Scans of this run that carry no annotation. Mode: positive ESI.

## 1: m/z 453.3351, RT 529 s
187.0376 1.00, 453.3375 0.88, 451.4109 0.13, 155.1765 0.10, 450.4032 0.10, 79.0534 0.09, 173.1089 0.09, 311.0927 0.08, 128.1050 0.08, 175.1140 0.08, 188.0391 0.08, 451.4390 0.07, 295.2262 0.07, 190.0774 0.07.

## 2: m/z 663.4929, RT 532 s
663.4966 1.00, 128.0316 0.19, 421.2675 0.15, 334.2356 0.14, 576.4615 0.10, 264.2728 0.08, 124.0412 0.06, 577.4584 0.05, 93.0676 0.05, 660.6392 0.05, 661.6326 0.05, 155.0889 0.04, 352.2429 0.04, 625.5031 0.04.

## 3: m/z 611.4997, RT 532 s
611.5009 1.00, 609.4844 0.11, 250.2471 0.02, 280.1732 0.02, 107.0910 0.02, 97.0707 0.02, 91.0506 0.02, 325.2548 0.02, 545.3333 0.02, 98.8617 0.02, 214.1027 0.02, 324.2844 0.02, 277.2516 0.02, 609.6588 0.01.

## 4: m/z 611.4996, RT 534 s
609.4869 1.00, 611.5015 0.73, 321.2427 0.05, 323.2583 0.02.

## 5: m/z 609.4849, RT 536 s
609.4851 1.00, 607.4890 0.12, 321.2427 0.04, 606.4641 0.02, 323.2536 0.01, 607.2819 0.01, 308.2973 0.01, 306.2659 0.01, 306.2876 0.01, 607.5767 0.01, 176.1542 0.01, 506.4032 0.01.

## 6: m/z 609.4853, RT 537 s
609.4878 1.00, 607.4891 0.34, 321.2433 0.03, 606.4539 0.03, 327.2390 0.03, 295.1091 0.02, 606.4887 0.02, 252.2773 0.02, 158.9663 0.02, 326.2653 0.02, 588.5469 0.02, 224.2615 0.02, 148.0466 0.01, 85.0621 0.01.

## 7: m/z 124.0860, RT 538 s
124.0858 1.00, 84.0537 0.02, 100.9454 0.02.

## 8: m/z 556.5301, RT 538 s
538.5187 1.00, 556.5308 0.90, 270.2806 0.39, 539.5217 0.20, 520.5089 0.17, 252.2670 0.13, 271.2867 0.09, 540.5322 0.08, 240.2659 0.06, 268.2631 0.06, 553.5585 0.05, 253.2756 0.04, 312.2894 0.04, 521.5102 0.04.

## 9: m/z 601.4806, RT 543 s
601.4815 1.00, 599.4658 0.12, 319.2255 0.04, 501.5356 0.03, 91.0530 0.03, 103.0507 0.03, 381.2627 0.03, 117.0714 0.03, 546.0170 0.03, 245.2236 0.02, 599.6224 0.02, 598.5267 0.02, 194.0797 0.02, 321.2384 0.02.

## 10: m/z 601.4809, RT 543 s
601.4783 1.00, 599.4648 0.21, 319.2279 0.07, 267.1339 0.05, 455.3949 0.05, 193.0755 0.04, 598.4846 0.04, 105.0677 0.04, 176.0943 0.04, 499.4471 0.04, 124.0866 0.04, 109.0632 0.03, 391.3236 0.03, 300.1911 0.03.

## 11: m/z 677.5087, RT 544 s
677.5089 1.00, 435.2917 0.19, 590.4738 0.18, 285.2227 0.11, 397.2767 0.10, 674.6268 0.08, 177.1283 0.06, 313.2891 0.05, 623.4570 0.05, 109.0993 0.05, 197.0816 0.05, 325.2907 0.05, 359.3264 0.05, 234.1474 0.05.

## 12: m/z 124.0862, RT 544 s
124.0862 1.00, 83.0638 0.04, 122.0842 0.02.

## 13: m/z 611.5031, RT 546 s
611.5056 1.00, 609.4889 0.02, 608.5939 0.01, 154.1638 0.01, 197.1430 0.01, 608.4916 0.01, 423.2277 0.01, 445.2464 0.01, 167.0329 0.01, 215.1139 0.01, 110.1055 0.01, 224.0963 0.01, 227.1948 0.01, 608.3940 0.01.

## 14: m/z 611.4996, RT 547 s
611.5020 1.00, 609.4915 0.05, 484.4459 0.03, 329.2434 0.02, 608.4695 0.02, 337.2715 0.01, 105.0679 0.01, 191.1847 0.01, 168.0924 0.01, 209.1020 0.01, 609.3885 0.01, 608.5285 0.01, 109.1064 0.01, 122.0311 0.01.

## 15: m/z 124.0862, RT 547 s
124.0865 1.00, 83.0591 0.05, 107.0556 0.03.

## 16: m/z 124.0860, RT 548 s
124.0857 1.00, 83.0616 0.11.

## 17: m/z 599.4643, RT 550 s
599.4633 1.00, 317.2056 0.07, 318.2138 0.02, 282.2796 0.02, 597.4783 0.02, 181.1223 0.02, 439.2281 0.02, 222.1013 0.02, 373.2839 0.02, 597.8366 0.02, 190.1178 0.02, 355.2607 0.02, 497.3840 0.02, 591.3193 0.02.

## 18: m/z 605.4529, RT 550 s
605.4552 1.00, 325.2116 0.17, 603.4932 0.16, 326.2202 0.05, 602.4840 0.05, 602.5535 0.04, 603.4128 0.04, 321.2400 0.03, 225.1110 0.03, 269.2135 0.02, 603.5832 0.02, 95.0826 0.02, 537.3749 0.02, 193.1158 0.02.

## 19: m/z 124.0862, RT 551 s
124.0862 1.00, 107.0600 0.06, 83.0573 0.03, 84.0545 0.02.

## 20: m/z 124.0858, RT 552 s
124.0854 1.00, 83.0647 0.06, 84.0416 0.06, 84.0550 0.05.

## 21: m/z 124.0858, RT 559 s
124.0858 1.00, 83.0596 0.06.

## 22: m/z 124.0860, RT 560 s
124.0866 1.00, 107.0634 0.05, 84.0521 0.04.

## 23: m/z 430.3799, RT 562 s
430.3806 1.00, 165.0904 0.46, 164.0822 0.07, 205.1221 0.05, 166.0938 0.04, 163.1115 0.02, 137.0939 0.02, 177.0915 0.02, 136.0868 0.02, 219.1360 0.02, 191.1056 0.02, 121.0635 0.01, 149.0938 0.01, 233.1535 0.01.

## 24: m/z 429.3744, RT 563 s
429.3742 1.00, 165.0905 0.95, 205.1225 0.11, 191.1063 0.09, 163.1094 0.08, 164.0845 0.07, 166.0941 0.07, 137.0967 0.05, 149.0964 0.05, 401.3466 0.05, 219.1390 0.04, 411.3672 0.04, 373.3134 0.04, 121.0637 0.04.

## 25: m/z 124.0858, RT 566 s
124.0873 1.00, 84.0429 0.06, 83.0557 0.05, 106.0623 0.05, 96.0456 0.04.

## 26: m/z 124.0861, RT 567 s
124.0853 1.00, 107.0589 0.04.

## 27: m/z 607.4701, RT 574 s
607.4711 1.00, 325.2033 0.10, 605.4271 0.03, 605.5133 0.03, 248.2529 0.02, 270.1612 0.02, 604.5793 0.02, 605.5713 0.02, 304.2671 0.02, 326.2222 0.02, 383.3534 0.01, 604.5575 0.01, 307.1446 0.01, 447.3189 0.01.

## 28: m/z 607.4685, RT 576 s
607.4766 1.00, 325.2161 0.22, 604.5815 0.13, 605.4514 0.10, 281.2515 0.10, 325.1553 0.07, 294.2329 0.06, 496.4062 0.06, 562.0529 0.06, 604.0679 0.06, 282.2705 0.06, 413.2600 0.06, 281.1714 0.05, 549.4182 0.05.

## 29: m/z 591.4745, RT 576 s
591.4776 1.00, 589.5115 0.19, 589.4764 0.15, 588.5568 0.12, 135.1142 0.12, 297.2677 0.12, 138.1175 0.11, 589.5482 0.09, 383.1382 0.09, 215.1116 0.07, 119.0838 0.07, 181.0836 0.07, 187.1537 0.07, 310.3106 0.07.

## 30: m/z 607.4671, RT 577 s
607.4678 1.00, 325.2126 0.14, 605.4511 0.06, 604.4956 0.03, 278.2263 0.03, 604.4062 0.03, 604.5884 0.03, 207.1421 0.02, 188.0840 0.02, 197.1585 0.02, 165.1615 0.02, 135.1133 0.02, 138.1410 0.02, 351.1709 0.02.

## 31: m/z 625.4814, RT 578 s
625.4806 1.00, 345.2430 0.11, 623.5003 0.04, 560.4933 0.02, 347.2590 0.02, 623.5679 0.02, 583.8616 0.02, 346.2419 0.01, 561.4910 0.01, 622.5656 0.01, 253.0784 0.01, 622.5131 0.01, 195.1428 0.01, 542.4814 0.01.

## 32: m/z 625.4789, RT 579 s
625.4775 1.00, 623.4970 0.48, 318.2285 0.07, 622.6163 0.07, 135.1167 0.06, 149.0843 0.06, 606.5743 0.05, 178.1299 0.05, 224.1161 0.04, 321.1076 0.04, 365.1494 0.04, 622.5179 0.04, 343.2227 0.04, 456.9668 0.04.

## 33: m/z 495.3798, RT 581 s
495.3831 1.00, 213.0965 0.10, 492.5216 0.09, 237.1094 0.07, 492.4451 0.06, 181.0873 0.06, 333.1863 0.06, 422.3979 0.06, 227.1431 0.05, 307.2275 0.04, 257.2443 0.04.

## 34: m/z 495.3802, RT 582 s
495.3870 1.00, 492.5129 0.29, 165.0857 0.09, 135.0745 0.08, 119.0840 0.07, 345.1598 0.07, 83.0829 0.07, 236.1448 0.07, 437.1800 0.05, 475.3983 0.05, 493.4524 0.05, 492.2392 0.04.

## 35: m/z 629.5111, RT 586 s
629.5129 1.00, 627.4891 0.09, 527.5689 0.04, 121.0650 0.04, 284.2702 0.04, 626.4917 0.04, 136.0564 0.04, 324.1524 0.03, 347.2394 0.03, 381.1205 0.03, 347.3013 0.03, 448.3918 0.03, 271.2438 0.03, 331.2491 0.03.

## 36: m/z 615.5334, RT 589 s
615.5325 1.00, 333.2794 0.03, 613.5158 0.03, 612.4881 0.02, 579.5174 0.02, 421.4024 0.02, 464.3430 0.02, 351.1907 0.01, 305.2485 0.01, 377.2667 0.01, 86.1023 0.01, 109.0893 0.01, 447.3251 0.01, 417.1747 0.01.

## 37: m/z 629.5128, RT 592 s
629.5109 1.00, 321.2453 0.17, 627.4886 0.05, 224.1489 0.04, 121.1018 0.03, 319.2327 0.03, 586.2581 0.03, 209.1354 0.03, 264.2672 0.03, 267.2864 0.03, 97.1016 0.03, 218.1273 0.03, 548.6240 0.02, 562.5333 0.02.

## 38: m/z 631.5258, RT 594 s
631.5272 1.00, 629.5147 0.42, 321.2398 0.07, 322.2417 0.03, 628.4871 0.02, 323.2571 0.02, 319.2196 0.02, 562.5196 0.01, 563.5568 0.01, 197.1288 0.01, 563.5228 0.01, 629.4141 0.01, 286.0896 0.01, 629.3492 0.01.

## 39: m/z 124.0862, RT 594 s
124.0860 1.00, 83.0612 0.13, 107.0594 0.10.

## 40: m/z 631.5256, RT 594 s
631.5278 1.00, 629.5133 0.47, 321.2404 0.15, 628.4966 0.06, 331.2687 0.04, 323.2625 0.04, 329.3161 0.03, 228.1292 0.03, 436.2751 0.03, 324.2831 0.03, 345.2315 0.03, 275.0511 0.03, 181.1200 0.02, 625.7833 0.02.

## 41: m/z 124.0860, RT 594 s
124.0868 1.00, 110.0912 0.03, 83.0606 0.02.

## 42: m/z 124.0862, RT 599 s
124.0859 1.00, 83.0585 0.08, 84.0569 0.03, 106.9129 0.03, 80.9416 0.02, 109.0535 0.02.

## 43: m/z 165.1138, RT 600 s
165.1111 1.00, 148.0873 0.30, 125.0779 0.17, 123.9568 0.15, 107.0575 0.13, 124.0890 0.13, 132.0677 0.09, 147.0925 0.09, 83.0479 0.08, 83.0591 0.08, 123.0871 0.04.

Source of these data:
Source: Homo sapiens
Mass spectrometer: maXis
Method: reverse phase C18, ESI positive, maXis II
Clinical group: healthy
Extract: methanol-water (1:1)
Material: feces
Project: twin study
